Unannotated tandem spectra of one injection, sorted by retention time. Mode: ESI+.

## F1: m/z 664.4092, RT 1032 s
1) 615.372 100
2) 156.997 30
3) 271.103 26
4) 647.521 8
5) 229.103 5
6) 646.415 5
7) 573.533 3
8) 613.752 3
9) 551.474 3
10) 501.479 3

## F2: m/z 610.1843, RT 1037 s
1) 355.069 100
2) 285.009 29
3) 221.084 25
4) 299.061 21
5) 239.094 17
6) 149.044 16
7) 281.050 12
8) 400.983 10
9) 415.035 10
10) 418.994 8

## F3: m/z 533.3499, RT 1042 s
1) 515.382 100
2) 516.457 58
3) 473.275 30
4) 475.278 23
5) 445.402 21
6) 525.094 20
7) 497.489 20
8) 459.366 18
9) 472.031 14
10) 489.177 13

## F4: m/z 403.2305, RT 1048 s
1) 329.153 100
2) 385.332 15
3) 386.272 10
4) 361.213 8
5) 273.123 7
6) 347.142 5
7) 343.280 3
8) 302.217 2
9) 269.083 2
10) 375.307 2

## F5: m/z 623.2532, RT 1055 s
1) 567.189 100
2) 623.250 44
3) 393.085 31
4) 449.148 15
5) 525.178 15
6) 175.111 14
7) 255.077 13
8) 369.182 12
9) 581.241 9
10) 313.119 9

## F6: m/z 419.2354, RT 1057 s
1) 363.219 100
2) 401.363 14
3) 331.343 6
4) 275.155 3
5) 402.363 3

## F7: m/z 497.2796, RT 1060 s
1) 441.247 100
2) 479.371 21
3) 480.414 19
4) 442.193 9
5) 437.302 5
6) 439.343 4
7) 481.157 2
8) 488.760 2

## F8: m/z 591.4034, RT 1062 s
1) 533.386 100
2) 574.517 74
3) 573.494 20
4) 531.465 7
5) 555.562 3
6) 582.539 3
7) 535.269 3
8) 461.321 3
9) 211.245 2
10) 504.672 2

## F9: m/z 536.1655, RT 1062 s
1) 299.061 100
2) 281.051 57
3) 149.045 51
4) 415.036 43
5) 344.976 20
6) 359.028 16
7) 167.055 15
8) 223.063 10
9) 221.084 9
10) 341.017 8

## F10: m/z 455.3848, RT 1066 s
1) 437.333 100
2) 438.367 61
3) 395.303 55
4) 325.182 16
5) 419.369 14
6) 397.435 13
7) 371.291 12
8) 351.364 11
9) 423.327 11
10) 323.232 11

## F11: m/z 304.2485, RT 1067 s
1) 286.300 100
2) 287.196 74
3) 248.301 23
4) 269.228 22
5) 244.271 16
6) 217.229 14
7) 179.115 9
8) 275.766 9
9) 214.229 8
10) 228.196 8

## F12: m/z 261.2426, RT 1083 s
1) 107.091 100
2) 243.203 28
3) 89.082 17
4) 177.096 7
5) 149.195 4
6) 191.221 4
7) 199.201 4
8) 244.275 4
9) 217.155 4
10) 203.238 4

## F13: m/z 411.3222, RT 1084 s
1) 393.389 100
2) 351.272 18
3) 375.372 18
4) 379.311 17
5) 394.383 17
6) 253.271 15
7) 289.257 12
8) 348.412 12
9) 365.285 11
10) 299.294 10

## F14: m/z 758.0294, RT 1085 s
1) 299.061 100
2) 359.028 65
3) 415.035 58
4) 281.050 49
5) 355.069 48
6) 149.044 42
7) 221.083 34
8) 341.017 29
9) 429.087 26
10) 225.042 25

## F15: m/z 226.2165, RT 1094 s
1) 167.188 100
2) 208.183 64
3) 166.106 48
4) 209.221 23
5) 150.131 18
6) 168.192 10
7) 190.192 7
8) 184.200 7
9) 122.132 6
10) 191.246 6

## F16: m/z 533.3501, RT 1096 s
1) 515.289 100
2) 516.336 50
3) 477.310 33
4) 473.202 22
5) 524.878 20
6) 475.313 18
7) 497.392 17
8) 436.799 12
9) 499.215 12
10) 403.305 9

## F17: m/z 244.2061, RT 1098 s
1) 226.252 100
2) 227.268 31
3) 209.153 17
4) 167.095 7
5) 202.243 4
6) 184.922 4
7) 198.176 3
8) 173.123 3
9) 156.003 2
10) 211.927 2

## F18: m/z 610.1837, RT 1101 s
1) 285.009 100
2) 355.069 79
3) 221.083 47
4) 299.061 47
5) 149.044 45
6) 239.094 32
7) 400.984 25
8) 281.050 25
9) 418.994 17
10) 344.975 16

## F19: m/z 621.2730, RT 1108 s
1) 621.271 100
2) 565.209 96
3) 509.147 14
4) 433.116 11
5) 377.054 6
6) 369.181 2

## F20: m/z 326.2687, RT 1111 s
1) 298.315 100
2) 183.055 61
3) 309.260 51
4) 308.242 37
5) 284.322 19
6) 270.197 13
7) 291.316 10
8) 266.220 5
9) 269.139 4
10) 290.235 3

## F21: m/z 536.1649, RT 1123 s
1) 299.061 100
2) 281.050 57
3) 149.044 49
4) 415.035 44
5) 344.975 21
6) 167.055 15
7) 359.028 14
8) 221.084 11
9) 223.063 9
10) 341.017 8

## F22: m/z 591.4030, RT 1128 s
1) 574.520 100
2) 533.394 49
3) 573.509 41
4) 531.363 19
5) 580.271 7
6) 489.414 7
7) 582.527 6
8) 265.241 6
9) 555.502 6
10) 479.440 5

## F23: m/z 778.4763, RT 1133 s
1) 271.019 100
2) 729.433 92
3) 156.925 73
4) 229.073 16
5) 385.248 15
6) 761.637 15
7) 760.428 11
8) 593.606 9
9) 687.477 9
10) 499.112 8

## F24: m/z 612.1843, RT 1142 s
1) 357.066 100
2) 355.069 61
3) 356.069 40
4) 221.083 27
5) 285.009 24
6) 149.044 20
7) 287.006 18
8) 299.061 17
9) 239.094 17
10) 301.058 15

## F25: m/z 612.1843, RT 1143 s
1) 357.095 100
2) 355.106 55
3) 356.116 38
4) 595.387 9
5) 579.328 8
6) 594.497 7
7) 373.215 6
8) 281.203 5
9) 593.665 5
10) 372.245 4

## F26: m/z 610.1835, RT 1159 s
1) 355.069 100
2) 285.009 35
3) 221.084 28
4) 299.061 26
5) 149.044 18
6) 239.094 17
7) 281.050 13
8) 400.984 12
9) 415.036 10
10) 418.994 8

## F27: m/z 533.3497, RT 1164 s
1) 515.600 100
2) 516.493 58
3) 475.221 56
4) 514.868 53
5) 473.551 45
6) 524.828 30
7) 392.408 25
8) 497.524 20
9) 477.381 19
10) 445.473 17

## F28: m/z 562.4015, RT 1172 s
1) 544.436 100
2) 545.370 78
3) 504.432 33
4) 526.946 31
5) 503.375 23
6) 502.413 20
7) 550.451 17
8) 543.575 17
9) 475.576 16
10) 553.712 13

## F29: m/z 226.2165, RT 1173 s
1) 167.205 100
2) 208.190 60
3) 166.188 40
4) 150.172 39
5) 100.138 28
6) 209.176 16
7) 155.122 13
8) 122.078 12
9) 168.148 8
10) 136.169 7

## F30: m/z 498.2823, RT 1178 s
1) 441.274 100
2) 442.280 75
3) 480.411 58
4) 479.413 23
5) 481.410 13
6) 184.040 12
7) 437.384 9
8) 185.053 8
9) 186.175 5
10) 478.570 2

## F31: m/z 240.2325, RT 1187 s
1) 181.149 100
2) 222.162 30
3) 100.129 29
4) 180.149 16
5) 223.188 13
6) 141.148 13
7) 164.206 11
8) 168.203 8
9) 198.168 6
10) 195.052 5

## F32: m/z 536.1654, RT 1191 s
1) 299.061 100
2) 281.051 59
3) 149.045 48
4) 415.036 45
5) 344.976 20
6) 359.028 15
7) 167.055 15
8) 223.063 10
9) 221.084 10
10) 341.017 8

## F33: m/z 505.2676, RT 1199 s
1) 136.004 100
2) 218.135 31
3) 487.340 30
4) 411.256 29
5) 458.423 29
6) 445.358 13
7) 488.434 6
8) 431.256 6
9) 416.860 5
10) 283.193 5

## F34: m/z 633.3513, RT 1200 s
1) 216.122 100
2) 633.349 67
3) 419.229 63
4) 123.117 25
5) 136.052 23
6) 383.253 14
7) 570.349 8
8) 597.373 7
9) 100.075 6
10) 218.130 5

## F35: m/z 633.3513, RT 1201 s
1) 597.423 100
2) 419.264 46
3) 216.053 19
4) 383.323 8
5) 615.477 7
6) 567.396 6
7) 501.437 3
8) 298.214 3
9) 598.359 2
10) 570.490 2

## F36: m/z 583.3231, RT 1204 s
1) 565.405 100
2) 341.252 23
3) 564.505 8
4) 566.439 7
5) 527.169 6
6) 523.407 6
7) 547.545 5
8) 525.404 5
9) 313.174 4
10) 497.965 4

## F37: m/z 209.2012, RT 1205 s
1) 191.121 100
2) 167.107 33
3) 149.112 28
4) 191.879 14
5) 109.140 6
6) 139.137 6
7) 135.144 6
8) 153.100 6
9) 165.207 5
10) 152.176 4

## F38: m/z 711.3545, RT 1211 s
1) 653.299 100
2) 597.237 34
3) 678.410 28
4) 255.231 24
5) 369.183 14
6) 184.072 7
7) 283.265 5
8) 443.240 5
9) 387.436 4
10) 606.198 4

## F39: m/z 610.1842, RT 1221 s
1) 355.069 100
2) 285.009 36
3) 221.084 26
4) 299.061 23
5) 149.044 19
6) 239.094 17
7) 281.050 13
8) 400.983 11
9) 415.035 9
10) 418.994 8

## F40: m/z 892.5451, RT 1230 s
1) 271.068 100
2) 843.704 37
3) 679.645 34
4) 229.194 14
5) 875.732 13
6) 385.290 13
7) 499.353 11
8) 457.462 11
9) 801.614 11
10) 571.519 10

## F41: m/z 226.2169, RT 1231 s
1) 167.146 100
2) 166.135 47
3) 208.216 40
4) 86.096 27
5) 150.139 24
6) 100.098 24
7) 209.250 21
8) 141.144 17
9) 168.010 8
10) 122.141 5

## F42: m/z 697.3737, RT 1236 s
1) 639.319 100
2) 611.323 63
3) 369.181 40
4) 255.231 23
5) 583.257 17
6) 256.234 13
7) 433.152 13
8) 103.039 10
9) 269.246 5
10) 133.085 5

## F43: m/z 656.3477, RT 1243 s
1) 639.485 100
2) 638.442 45
3) 600.259 35
4) 463.414 13
5) 607.511 12
6) 580.559 11
7) 605.531 8
8) 621.545 7
9) 541.407 7
10) 596.256 6

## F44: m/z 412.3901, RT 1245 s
1) 395.300 100
2) 348.311 57
3) 394.295 57
4) 349.415 40
5) 352.341 21
6) 377.271 18
7) 269.211 13
8) 354.321 11
9) 376.292 11
10) 366.384 11

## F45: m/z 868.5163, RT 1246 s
1) 371.226 100
2) 654.475 70
3) 499.374 52
4) 453.330 47
5) 581.440 39
6) 821.722 33
7) 216.073 31
8) 298.169 25
9) 736.606 19
10) 571.426 16

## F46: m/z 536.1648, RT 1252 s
1) 299.061 100
2) 281.051 57
3) 149.045 49
4) 415.035 45
5) 344.975 20
6) 359.028 16
7) 167.055 14
8) 221.084 10
9) 223.063 10
10) 239.094 7

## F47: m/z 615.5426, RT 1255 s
1) 503.535 100
2) 476.507 38
3) 502.531 15
4) 460.520 6
5) 504.485 6
6) 598.588 5
7) 364.363 4
8) 477.444 3
9) 597.516 2
10) 486.570 2

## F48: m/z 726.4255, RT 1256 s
1) 639.439 100
2) 709.706 18
3) 708.627 15
4) 627.743 14
5) 666.049 10
6) 666.682 8
7) 640.371 8
8) 628.752 8
9) 667.775 7
10) 392.403 5

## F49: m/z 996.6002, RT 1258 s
1) 581.438 100
2) 782.596 90
3) 864.675 66
4) 499.377 22
5) 298.243 18
6) 216.114 18
7) 699.493 12
8) 821.624 7
9) 367.241 3
10) 742.693 3

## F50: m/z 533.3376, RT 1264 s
1) 533.333 100
2) 116.107 87
3) 497.356 12
4) 123.116 11
5) 470.333 10
6) 136.052 8
7) 198.185 5
8) 439.316 4
9) 142.122 4
10) 100.075 3

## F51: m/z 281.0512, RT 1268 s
1) 263.237 100
2) 245.208 33
3) 264.267 14
4) 235.220 10
5) 207.192 9
6) 165.172 6
7) 221.178 6
8) 262.303 6
9) 98.082 6
10) 111.146 6

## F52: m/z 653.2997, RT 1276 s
1) 597.307 100
2) 635.465 17
3) 369.283 12
4) 636.575 5
5) 569.356 4
6) 565.610 4
7) 593.369 3
8) 541.467 3
9) 579.445 3
10) 595.582 2

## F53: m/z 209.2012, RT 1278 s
1) 191.075 100
2) 167.075 22
3) 149.115 18
4) 163.134 10
5) 191.985 8
6) 153.170 7
7) 181.146 6
8) 139.144 4
9) 151.135 3
10) 135.084 2

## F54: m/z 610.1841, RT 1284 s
1) 355.068 100
2) 285.009 94
3) 221.083 49
4) 299.061 47
5) 149.044 41
6) 239.094 33
7) 281.050 25
8) 400.983 24
9) 418.994 18
10) 344.975 16

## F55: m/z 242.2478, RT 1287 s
1) 224.189 100
2) 225.241 52
3) 200.252 50
4) 196.248 12
5) 156.183 8
6) 189.206 8
7) 155.113 8
8) 76.018 6
9) 179.225 4
10) 198.023 4

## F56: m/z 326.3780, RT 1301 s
1) 326.377 100
2) 298.310 33
3) 267.268 2
4) 109.101 1
5) 186.148 1
6) 95.085 1
7) 268.299 1
8) 284.294 1
9) 308.293 1
10) 123.117 1

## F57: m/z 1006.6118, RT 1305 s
1) 271.168 100
2) 385.236 51
3) 970.174 47
4) 957.609 47
5) 988.980 46
6) 457.366 36
7) 571.495 36
8) 229.133 33
9) 971.635 27
10) 613.405 18

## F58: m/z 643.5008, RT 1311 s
1) 531.433 100
2) 557.526 18
3) 445.478 13
4) 378.414 5
5) 625.506 4
6) 501.468 4
7) 489.487 4
8) 475.463 4
9) 532.344 3
10) 613.600 3

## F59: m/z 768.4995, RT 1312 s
1) 721.601 100
2) 453.327 85
3) 481.436 72
4) 571.404 46
5) 399.324 39
6) 371.200 33
7) 693.551 20
8) 751.600 17
9) 599.441 12
10) 750.602 11

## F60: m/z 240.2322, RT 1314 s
1) 181.214 100
2) 100.106 34
3) 222.120 27
4) 223.119 22
5) 141.184 16
6) 180.190 8
7) 194.204 5
8) 198.234 5
9) 152.174 5
10) 169.129 4

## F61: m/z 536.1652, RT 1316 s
1) 299.061 100
2) 281.051 56
3) 149.044 47
4) 415.036 43
5) 344.975 20
6) 167.055 16
7) 359.028 15
8) 221.084 10
9) 223.063 10
10) 341.017 7

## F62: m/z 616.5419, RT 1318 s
1) 503.502 100
2) 504.531 47
3) 476.483 27
4) 502.527 25
5) 477.480 14
6) 461.480 9
7) 475.490 5
8) 598.561 4
9) 462.560 4
10) 600.659 3

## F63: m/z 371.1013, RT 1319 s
1) 285.009 100
2) 355.069 40
3) 266.998 10
4) 287.182 6
5) 299.062 5
6) 315.158 5
7) 149.044 5
8) 268.976 4
9) 155.143 4
10) 281.050 4

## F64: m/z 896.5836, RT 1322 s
1) 764.660 100
2) 581.488 90
3) 699.510 44
4) 481.442 37
5) 298.205 27
6) 821.742 12
7) 499.362 12
8) 682.695 10
9) 399.400 9
10) 864.794 6

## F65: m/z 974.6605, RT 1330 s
1) 957.788 100
2) 283.280 45
3) 957.059 11
4) 675.569 4
5) 913.718 2
6) 569.461 2

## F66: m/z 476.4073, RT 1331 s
1) 364.306 100
2) 459.345 83
3) 467.793 24
4) 403.245 21
5) 458.397 20
6) 420.291 16
7) 468.419 12
8) 365.295 12
9) 321.252 9
10) 441.356 6

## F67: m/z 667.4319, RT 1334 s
1) 649.414 100
2) 609.611 71
3) 607.619 57
4) 650.533 50
5) 632.575 35
6) 591.437 29
7) 623.564 19
8) 631.694 17
9) 593.491 17
10) 537.485 16

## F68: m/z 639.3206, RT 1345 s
1) 611.413 100
2) 583.355 28
3) 369.245 11
4) 621.421 6
5) 433.221 3
6) 527.288 2

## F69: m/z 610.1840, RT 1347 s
1) 355.069 100
2) 285.009 43
3) 221.083 31
4) 299.061 28
5) 149.044 23
6) 239.094 20
7) 281.050 16
8) 400.983 15
9) 415.035 10
10) 418.994 9

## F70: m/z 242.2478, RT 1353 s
1) 224.226 100
2) 200.240 66
3) 225.236 52
4) 88.043 12
5) 214.249 10
6) 166.142 9
7) 167.206 6
8) 85.075 6
9) 127.103 6
10) 179.115 5

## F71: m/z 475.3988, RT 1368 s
1) 363.357 100
2) 321.351 26
3) 460.500 24
4) 403.456 9
5) 419.353 5
6) 209.171 4
7) 457.406 4
8) 364.265 3

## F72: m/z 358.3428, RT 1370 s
1) 340.323 100
2) 341.227 83
3) 298.265 25
4) 302.259 24
5) 186.211 18
6) 313.312 16
7) 316.342 15
8) 295.251 15
9) 323.227 14
10) 299.242 14

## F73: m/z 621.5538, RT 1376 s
1) 353.187 100
2) 565.195 34
3) 603.526 32
4) 565.268 24
5) 509.397 21
6) 407.383 20
7) 517.147 11
8) 469.106 11
9) 525.162 10
10) 437.390 9

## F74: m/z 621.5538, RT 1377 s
1) 322.299 100
2) 621.548 19
3) 603.576 16
4) 565.362 15
5) 509.476 9
6) 353.268 6
7) 322.945 6
8) 604.484 5
9) 566.324 3
10) 545.520 3

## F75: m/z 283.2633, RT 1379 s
1) 283.264 100
2) 265.230 23
3) 247.156 6
4) 237.202 3
5) 223.095 3
6) 177.117 2
7) 225.076 2
8) 227.113 2
9) 123.116 2
10) 121.149 2

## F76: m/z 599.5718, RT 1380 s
1) 582.449 100
2) 581.382 97
3) 590.893 35
4) 487.584 34
5) 539.475 34
6) 488.427 21
7) 411.367 20
8) 543.225 19
9) 541.477 18
10) 497.482 15

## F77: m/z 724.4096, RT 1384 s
1) 706.645 100
2) 707.593 63
3) 425.384 24
4) 637.521 24
5) 705.671 17
6) 664.633 16
7) 689.613 16
8) 691.765 15
9) 690.749 14
10) 638.620 13

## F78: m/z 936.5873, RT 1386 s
1) 300.292 100
2) 283.298 5
3) 301.023 4
4) 918.868 4
5) 637.523 2

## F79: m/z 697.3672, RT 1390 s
1) 581.240 100
2) 525.176 50
3) 393.085 28
4) 337.023 19
5) 469.107 11
6) 659.286 9
7) 147.116 7
8) 338.236 5
9) 637.320 5
10) 239.046 5

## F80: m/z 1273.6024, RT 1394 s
1) 637.409 100
2) 581.376 46
3) 525.302 15
4) 1257.131 2
5) 638.445 2
6) 469.286 2

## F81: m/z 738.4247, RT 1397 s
1) 637.436 100
2) 720.583 83
3) 721.636 72
4) 283.346 34
5) 284.315 27
6) 681.203 25
7) 682.445 20
8) 664.296 20
9) 697.494 15
10) 703.394 14

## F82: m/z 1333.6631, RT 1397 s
1) 1293.761 100
2) 688.769 40
3) 1145.799 24
4) 1290.429 23
5) 676.519 17
6) 1128.015 15
7) 546.529 15
8) 1245.769 13
9) 657.498 13
10) 1245.009 12

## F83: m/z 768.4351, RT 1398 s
1) 751.629 100
2) 750.496 98
3) 627.696 43
4) 637.530 32
5) 660.393 30
6) 659.438 30
7) 710.682 29
8) 650.031 24
9) 732.590 23
10) 699.525 22

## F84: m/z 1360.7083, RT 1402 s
1) 1234.089 100
2) 1304.603 97
3) 1042.731 70
4) 1283.640 63
5) 994.946 58
6) 906.709 56
7) 1314.817 52
8) 1210.954 50
9) 1348.143 46
10) 895.054 42

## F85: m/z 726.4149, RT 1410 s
1) 637.515 100
2) 708.676 67
3) 709.700 39
4) 666.692 36
5) 627.685 30
6) 707.635 25
7) 699.426 21
8) 691.672 18
9) 639.475 17
10) 628.705 17

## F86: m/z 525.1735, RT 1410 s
1) 525.181 100
2) 469.118 75
3) 239.047 30
4) 470.122 15
5) 337.024 13
6) 413.056 11
7) 141.070 6
8) 227.047 6
9) 393.087 5
10) 283.110 4

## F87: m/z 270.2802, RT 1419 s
1) 158.119 100
2) 252.250 48
3) 253.125 24
4) 234.292 18
5) 210.187 12
6) 228.163 7
7) 224.222 7
8) 212.178 5
9) 196.105 5
10) 214.054 4

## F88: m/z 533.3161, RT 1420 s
1) 515.478 100
2) 420.341 58
3) 473.346 25
4) 421.350 23
5) 475.285 23
6) 516.502 23
7) 524.972 19
8) 514.779 17
9) 501.540 13
10) 419.367 11

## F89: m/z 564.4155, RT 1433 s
1) 480.453 100
2) 508.459 46
3) 481.434 12
4) 546.495 7
5) 547.436 6
6) 509.480 5
7) 424.462 2

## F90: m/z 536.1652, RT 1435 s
1) 299.061 100
2) 149.044 64
3) 281.050 57
4) 344.975 36
5) 167.055 19
6) 415.035 14
7) 359.028 13
8) 221.083 11
9) 225.042 10
10) 223.063 8

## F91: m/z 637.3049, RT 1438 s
1) 581.240 100
2) 525.179 39
3) 393.085 16
4) 637.302 14
5) 337.023 6
6) 469.115 5

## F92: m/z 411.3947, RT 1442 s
1) 393.311 100
2) 351.172 19
3) 369.241 19
4) 394.376 18
5) 355.308 16
6) 337.298 9
7) 323.193 9
8) 299.244 8
9) 353.231 7
10) 295.219 7

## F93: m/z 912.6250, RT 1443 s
1) 227.190 100
2) 895.760 93
3) 309.319 27
4) 894.960 13
5) 538.134 7
6) 303.292 4
7) 825.711 4
8) 531.488 4
9) 475.423 4
10) 525.552 4

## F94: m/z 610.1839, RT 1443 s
1) 355.069 100
2) 285.009 38
3) 221.084 28
4) 299.061 25
5) 149.044 20
6) 239.094 18
7) 281.050 15
8) 400.984 12
9) 415.035 10
10) 418.994 10

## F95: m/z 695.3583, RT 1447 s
1) 687.096 100
2) 677.503 88
3) 635.407 56
4) 637.586 45
5) 678.533 44
6) 676.649 28
7) 311.367 23
8) 597.615 19
9) 659.472 13
10) 619.487 12

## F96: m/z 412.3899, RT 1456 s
1) 395.332 100
2) 367.289 40
3) 396.266 35
4) 357.277 25
5) 353.342 22
6) 269.169 22
7) 255.258 20
8) 355.392 19
9) 273.042 18
10) 287.253 13

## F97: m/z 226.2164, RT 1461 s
1) 167.160 100
2) 166.109 42
3) 209.183 22
4) 150.138 21
5) 141.167 20
6) 180.222 6
7) 184.205 5
8) 141.909 5
9) 165.153 4
10) 198.218 3

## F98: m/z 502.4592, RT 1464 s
1) 390.389 100
2) 363.373 43
3) 389.417 9
4) 485.425 7
5) 140.134 6
6) 391.001 5
7) 251.196 4

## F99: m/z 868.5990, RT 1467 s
1) 227.173 100
2) 851.657 66
3) 309.270 13
4) 850.438 8
5) 783.726 7
6) 683.746 6
7) 487.366 5
8) 584.242 4
9) 359.372 4
10) 431.354 3

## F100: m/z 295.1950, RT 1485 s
1) 277.269 100
2) 259.177 15
3) 151.187 10
4) 235.260 10
5) 263.310 9
6) 109.034 8
7) 278.321 8
8) 137.082 7
9) 183.073 7
10) 253.239 6

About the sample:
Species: Homo sapiens
Instrument: LTQ Orbitrap Velos
Run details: material: primary lung fibroblasts; method: lipidomics LC-MS/MS, HSST3 column, positive mode; time: 48 h; treatment: icMERS-CoV infection
Dataset: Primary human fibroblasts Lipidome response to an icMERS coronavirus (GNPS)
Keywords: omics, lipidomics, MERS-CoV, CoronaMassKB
